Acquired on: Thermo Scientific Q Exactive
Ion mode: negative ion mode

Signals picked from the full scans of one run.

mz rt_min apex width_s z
258.047 14.69 1.1e5 15 -
212.090 14.69 7.7e4 8 -
672.969 14.71 2.2e5 17 -
340.989 14.71 1.5e5 12 -
350.044 14.71 1.3e5 11 -
330.999 14.71 1.3e5 12 -
198.975 14.71 1.1e5 28 -
99.038 14.71 6.2e4 8 -
895.016 14.71 5.8e4 8 -
82.002 14.71 4.6e4 14 -
649.008 14.74 4.3e5 26 -
201.020 14.74 3.9e5 10 -
100.009 14.74 2.3e5 15 -
352.212 14.74 1.8e5 17 -
720.949 14.74 1.6e5 8 -
282.057 14.74 1.6e5 7 -
141.123 14.74 1.6e5 10 -
307.997 14.74 1.6e5 8 -
546.472 14.74 1.3e5 17 -
507.006 14.74 1.3e5 19 -
282.975 14.74 5.3e4 8 -
362.981 14.76 2.9e5 21 -
140.991 14.76 2.6e5 8 -
802.952 14.76 1.9e5 10 -
404.997 14.76 1.7e5 10 -
344.812 14.76 1.7e5 18 -
647.971 14.76 1.6e5 19 -
595.490 14.76 1.5e5 8 -
87.045 14.76 1.5e5 21 -
82.003 14.76 1.4e5 4 -
369.979 14.76 5.2e4 11 -
545.971 14.78 4.3e5 14 -
118.969 14.78 4.1e5 24 -
470.024 14.78 4.1e5 6 -
140.985 14.78 2.8e5 19 -
803.960 14.78 2.8e5 19 -
721.958 14.78 2.3e5 12 -
688.972 14.78 2.2e5 6 -
576.972 14.78 1.7e5 14 -
203.032 14.78 1.4e5 21 -
140.980 14.78 1.4e5 24 -
554.489 14.78 1.3e5 20 2
456.016 14.78 1.2e5 8 -
942.996 14.78 7.6e4 15 -
633.978 14.78 7.2e4 8 -
659.979 14.78 6.5e4 14 -
860.993 14.80 3.7e5 23 -
635.990 14.80 3.3e5 15 -
822.981 14.80 2.7e5 25 -
141.047 14.80 2.7e5 28 -
292.010 14.80 1.9e5 8 -
639.955 14.80 1.8e5 11 -
813.014 14.80 1.7e5 8 -
754.973 14.80 1.6e5 18 -
967.966 14.80 1.6e5 12 -
82.002 14.80 1.5e5 11 -
97.026 14.80 7.5e4 19 -
623.981 14.80 7.3e4 15 -
513.487 14.80 6.6e4 8 -
605.015 14.80 6.4e4 14 -
140.992 14.83 4.6e5 7 -
280.978 14.83 3.2e5 14 -
381.009 14.83 2.7e5 26 -
628.477 14.83 2.1e5 18 2
141.045 14.83 1.8e5 20 -
545.014 14.83 1.6e5 22 -
344.809 14.83 1.6e5 18 -
375.178 14.83 1.5e5 14 -
729.974 14.83 1.0e5 21 -
553.987 14.85 4.9e5 20 -
658.975 14.85 4.0e5 19 -
731.011 14.85 4.0e5 14 -
669.477 14.85 3.1e5 10 -
265.016 14.85 2.4e5 6 -
463.011 14.85 2.4e5 18 -
157.011 14.85 2.4e5 14 -
171.139 14.85 2.2e5 6 -
345.219 14.85 1.9e5 24 -
224.999 14.85 1.7e5 10 -
140.910 14.85 1.6e5 25 -
781.003 14.87 3.1e5 8 -
740.977 14.87 2.7e5 17 -
874.484 14.87 2.6e5 10 -
717.017 14.87 2.6e5 18 -
904.982 14.87 2.5e5 15 -
390.000 14.87 2.2e5 22 -
884.953 14.87 1.8e5 22 -
676.992 14.87 1.6e5 17 -
141.000 14.90 4.0e5 14 -
710.479 14.90 3.5e5 14 -
915.485 14.90 3.1e5 12 -
751.480 14.90 3.0e5 21 -
444.984 14.90 1.6e5 26 -
636.992 14.90 9.1e4 11 -
427.299 14.90 7.7e4 11 -
746.986 14.90 7.3e4 12 -
125.993 14.90 7.3e4 12 -
141.966 14.92 5.0e5 21 -
616.996 14.92 3.6e5 12 -
305.083 14.92 2.0e5 12 -
